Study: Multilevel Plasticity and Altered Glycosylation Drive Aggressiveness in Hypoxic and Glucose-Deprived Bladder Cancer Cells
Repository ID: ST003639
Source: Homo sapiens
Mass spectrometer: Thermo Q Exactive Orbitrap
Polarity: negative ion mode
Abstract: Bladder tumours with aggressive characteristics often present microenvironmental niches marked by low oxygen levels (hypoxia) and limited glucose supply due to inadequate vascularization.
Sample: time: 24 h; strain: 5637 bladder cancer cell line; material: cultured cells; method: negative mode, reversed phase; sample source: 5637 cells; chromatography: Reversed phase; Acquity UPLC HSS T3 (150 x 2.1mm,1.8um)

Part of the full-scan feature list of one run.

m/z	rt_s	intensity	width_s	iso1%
384.8481	301	9.3e4	159	-
129.0914	301	8.5e4	29	-
305.9106	301	8.4e4	42	-
127.1121	302	1.0e5	5	-
248.0158	302	9.8e4	5	-
147.0136	302	7.5e4	20	-
101.9509	304	2.4e5	370	-
103.0391	304	7.5e4	14	-
538.7487	304	7.1e4	20	-
159.8691	304	6.4e4	21	-
332.7955	304	5.9e4	17	-
139.1122	305	2.3e5	7	-
179.0711	305	1.6e5	7	-
215.1654	305	1.4e5	16	-
252.9040	305	1.2e5	132	-
316.8154	305	7.4e4	26	-
190.9196	305	6.4e4	12	-
75.0076	305	6.1e4	11	-
310.9034	305	6.0e4	16	-
367.0132	306	1.3e5	7	-
176.9518	306	1.3e5	393	-
314.1983	306	1.2e5	5	-
198.9076	306	8.3e4	27	-
318.9077	306	7.9e4	50	-
392.8500	306	6.3e4	18	-
154.9737	306	6.2e4	13	-
182.9051	306	5.9e4	7	-
214.8910	308	1.2e5	10	-
146.9442	308	8.7e4	329	-
159.9788	309	3.7e5	394	-
227.1292	309	3.1e5	7	-
128.9588	309	9.1e4	459	-
195.9390	309	7.9e4	41	-
337.8925	309	7.8e4	56	-
235.1708	310	1.1e5	7	-
311.8712	310	9.4e4	151	-
296.8845	310	6.9e4	8	-
441.3349	312	2.1e5	9	-
185.1545	312	8.6e4	75	-
449.8489	312	8.0e4	55	-
268.8831	312	6.8e4	14	-
178.9157	314	4.6e5	267	-
424.2484	314	4.6e5	7	-
552.2576	314	3.8e5	8	-
476.2374	314	3.5e5	7	-
187.1339	314	2.9e5	9	-
601.1838	314	1.7e5	7	-
414.2876	314	1.5e5	5	-
598.2508	314	1.3e5	5	-
714.1539	314	1.2e5	7	-
226.9133	314	1.1e5	230	-
328.8369	314	7.7e4	52	-
139.0064	314	7.3e4	24	-
389.8928	314	6.9e4	17	-
614.2284	315	5.4e5	8	23
145.8616	315	2.4e5	262	-
214.8906	315	1.3e5	34	-
225.9092	315	1.2e5	237	-
226.9659	315	1.2e5	448	-
118.9654	315	1.2e5	350	-
730.1263	315	1.0e5	5	-
243.9043	315	1.0e5	188	-
101.0598	315	7.3e4	25	-
387.8427	315	6.6e4	14	-
162.9313	317	2.4e5	376	-
151.9041	317	1.5e5	274	-
216.8836	317	1.5e5	255	-
151.8963	317	1.1e5	340	-
322.9177	317	8.9e4	51	-
193.9108	317	8.7e4	38	-
159.9816	317	7.6e4	41	-
338.8419	317	7.1e4	8	-
290.1983	317	6.8e4	8	-
249.8699	317	5.9e4	13	-
209.9492	318	3.4e5	168	-
220.8964	318	3.4e5	205	-
357.8272	318	1.2e5	254	-
150.9203	318	1.1e5	181	-
211.1342	318	1.0e5	33	-
351.2189	318	8.6e4	8	-
142.8679	318	7.2e4	5	-
124.9828	318	7.1e4	12	-
482.8115	318	6.3e4	8	-
166.0506	319	2.9e5	10	-
308.8994	319	1.6e5	195	-
369.8732	319	1.1e5	145	-
403.8326	319	9.8e4	184	-
267.8490	319	8.3e4	100	-
169.8872	319	8.3e4	27	-
378.8465	319	7.0e4	7	-
221.8427	319	6.8e4	16	-
332.7957	319	6.6e4	8	-
230.8824	321	5.8e5	333	-
309.8617	321	1.2e5	237	-
387.8599	321	1.1e5	155	-
156.8949	321	8.9e4	110	-
225.9269	322	5.3e5	151	-
179.9217	322	2.3e5	290	-
338.9195	322	1.1e5	188	-
360.8414	322	9.1e4	56	-
750.5323	322	7.7e4	9	-
375.8171	322	7.1e4	8	-
190.9134	323	9.3e4	45	-
171.0197	323	8.1e4	113	-
75.0076	323	6.7e4	7	-
198.8899	325	2.4e5	367	-
242.9005	325	1.8e5	255	-
189.8486	325	7.4e4	21	-
161.8753	326	4.1e5	393	-
195.8943	326	4.1e5	271	-
682.2162	326	1.4e5	6	-
240.8558	326	1.4e5	13	-
606.1959	326	1.2e5	6	-
134.9138	326	1.1e5	44	-
121.9059	326	9.8e4	152	-
619.1751	326	9.7e4	6	-
183.0041	326	9.7e4	10	-
161.9330	326	9.0e4	197	-
187.8687	326	8.6e4	52	-
169.8736	326	8.1e4	54	-
169.9071	326	7.8e4	42	-
598.2506	327	5.4e5	8	41
138.9062	327	4.7e5	306	-
714.1538	327	4.5e5	8	31
536.2311	327	4.1e5	6	-
125.8982	327	3.9e5	276	-
528.2964	327	3.7e5	6	-
536.2837	327	3.6e5	6	-
604.1993	327	3.5e5	8	-
940.5315	327	3.4e5	6	-
913.5132	327	3.3e5	5	-
652.1830	327	3.2e5	8	-
572.2443	327	3.2e5	8	-
574.1661	327	3.1e5	8	-
730.1257	327	3.1e5	6	-
620.1707	327	2.9e5	8	-
205.9234	327	2.4e5	264	-
590.2552	327	2.0e5	6	-
199.1700	327	1.9e5	9	-
542.2282	327	1.9e5	8	-
556.1996	327	1.8e5	6	-
568.2315	327	1.8e5	6	-
187.8473	327	1.8e5	43	-
130.8744	327	1.8e5	18	-
569.2492	327	1.8e5	8	-
143.9090	327	1.7e5	279	-
680.1836	327	1.6e5	6	-
168.8751	327	1.6e5	31	-
154.9736	327	1.5e5	13	-
582.1999	327	1.5e5	8	-
267.8752	327	1.4e5	21	-
92.9190	327	1.2e5	321	-
178.9642	327	1.2e5	20	-
184.9502	327	1.2e5	61	-
124.8849	327	1.2e5	51	-
189.8431	327	1.1e5	45	-
628.2042	327	1.1e5	6	-
744.1877	327	1.1e5	6	-
296.9825	327	9.1e4	10	-
622.1699	327	8.3e4	5	-
119.9381	327	7.9e4	8	-
360.9710	327	7.2e4	10	-
178.9693	327	7.1e4	6	-
141.9119	328	5.4e5	305	-
265.8781	328	4.1e5	21	-
202.9609	328	2.0e5	46	-
219.1756	328	1.8e5	435	-
340.9887	328	1.5e5	5	-
729.1287	328	1.2e5	6	-
591.1561	328	1.1e5	6	-
167.9313	328	8.1e4	12	-
224.8900	328	6.9e4	30	-
186.8735	328	6.4e4	18	-
230.9865	330	3.4e5	8	-
223.0287	330	2.9e5	8	-
373.0976	330	2.9e5	16	-
484.2216	330	2.4e5	5	-
292.8978	330	2.4e5	29	-
327.0348	330	2.3e5	6	-
357.9793	330	2.2e5	12	-
405.0125	330	2.0e5	5	-
214.8990	330	1.9e5	10	-
238.8587	330	1.5e5	18	-
698.1783	330	1.4e5	6	-
178.9918	330	1.1e5	21	-
137.9094	330	1.1e5	404	-
241.0571	330	9.4e4	5	-
379.2502	331	2.2e5	7	-
139.8721	331	2.1e5	265	-
240.0593	331	1.1e5	7	-
369.8426	331	8.2e4	28	-
188.8945	332	2.3e5	287	-
134.8744	332	1.2e5	232	-
189.8706	332	8.8e4	64	-
195.8551	334	4.7e5	322	-
237.8868	334	4.6e5	125	-
166.8914	334	2.2e5	169	-
174.9679	334	2.0e5	43	-
187.8520	334	1.2e5	375	-
192.9495	334	9.3e4	188	-
